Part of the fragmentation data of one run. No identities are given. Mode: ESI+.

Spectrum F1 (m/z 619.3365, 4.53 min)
120.081 ... 3.1 / 125.992 ... 3.1 / 219.149 ... 4.9 / 247.145 ... 3.9 / 287.947 ... 2.8
289.946 ... 3.7 / 291.942 ... 2.2 / 329.955 ... 3.8 / 331.951 ... 6.4 / 333.946 ... 2.2
349.965 ... 2.1 / 351.959 ... 7.5 / 352.943 ... 2.6 / 353.960 ... 3.5 / 393.973 ... 17.1
395.969 ... 3.3 / 411.981 ... 2.3 / 413.978 ... 10.1 / 415.975 ... 8.2 / 455.991 ... 16.7
457.982 ... 3.1 / 475.997 ... 19.3 / 477.004 ... 2.5 / 477.989 ... 40.8 / 540.006 ... 100.0
541.007 ... 8.1 / 558.016 ... 36.5 / 559.023 ... 2.7

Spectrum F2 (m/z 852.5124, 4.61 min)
207.065 ... 1.9 / 852.510 ... 100.0

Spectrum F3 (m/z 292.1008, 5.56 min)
141.060 ... 5.9 / 153.060 ... 4.6 / 156.047 ... 4.8 / 167.072 ... 15.9 / 168.079 ... 9.7
169.053 ... 18.7 / 169.089 ... 5.1 / 170.060 ... 17.0 / 194.059 ... 5.5 / 196.076 ... 100.0
197.080 ... 19.2 / 201.082 ... 4.3 / 202.085 ... 3.9 / 214.086 ... 21.3 / 228.103 ... 20.0
242.066 ... 4.4

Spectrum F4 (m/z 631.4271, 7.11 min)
317.182 ... 14.1 / 318.180 ... 2.8 / 335.190 ... 100.0 / 336.194 ... 15.3 / 337.089 ... 3.0
337.181 ... 3.4 / 353.201 ... 97.0 / 354.203 ... 15.1 / 371.218 ... 4.6 / 595.403 ... 2.9

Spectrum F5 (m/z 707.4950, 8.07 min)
184.076 ... 15.6 / 247.210 ... 2.6 / 707.495 ... 100.0

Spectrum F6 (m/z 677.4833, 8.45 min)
184.078 ... 4.7 / 677.484 ... 100.0

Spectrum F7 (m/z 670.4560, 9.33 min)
575.503 ... 4.1 / 667.412 ... 10.6 / 668.399 ... 6.2 / 670.455 ... 100.0

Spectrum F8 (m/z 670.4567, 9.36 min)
575.501 ... 5.9 / 576.503 ... 5.7 / 667.403 ... 15.9 / 668.416 ... 10.5 / 670.457 ... 100.0

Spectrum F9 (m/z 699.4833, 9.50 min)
184.072 ... 11.0 / 263.241 ... 4.1 / 266.284 ... 4.2 / 279.268 ... 4.3 / 306.280 ... 4.5
339.291 ... 60.6 / 340.293 ... 10.6 / 364.268 ... 6.0 / 561.528 ... 6.8 / 601.521 ... 5.4
603.538 ... 7.1 / 697.426 ... 4.0 / 699.478 ... 100.0

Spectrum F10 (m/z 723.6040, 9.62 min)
184.075 ... 67.8 / 185.079 ... 1.9 / 279.270 ... 2.0 / 578.522 ... 2.8 / 579.483 ... 2.0
579.527 ... 4.5 / 605.561 ... 2.4 / 681.488 ... 2.4 / 720.558 ... 5.6 / 721.503 ... 1.9
721.556 ... 3.3 / 723.606 ... 100.0

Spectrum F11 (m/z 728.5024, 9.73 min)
149.133 ... 2.3 / 184.074 ... 93.2 / 339.292 ... 17.8 / 340.295 ... 4.8 / 390.279 ... 4.1
587.548 ... 2.6 / 589.549 ... 2.1 / 591.537 ... 7.7 / 592.541 ... 2.7 / 728.500 ... 100.0

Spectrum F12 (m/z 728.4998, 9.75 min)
95.088 ... 2.6 / 125.001 ... 2.8 / 184.074 ... 77.7 / 337.105 ... 5.3 / 339.287 ... 17.8
340.290 ... 2.6 / 390.277 ... 4.4 / 587.544 ... 4.1 / 588.552 ... 2.9 / 591.538 ... 12.1
725.507 ... 4.0 / 728.502 ... 100.0

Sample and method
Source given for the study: food metagenome
Mass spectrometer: maXis
Material: food
Method: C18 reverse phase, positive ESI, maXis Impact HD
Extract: ethanol-water
Title: GFOP - Food - Plate1-26;28
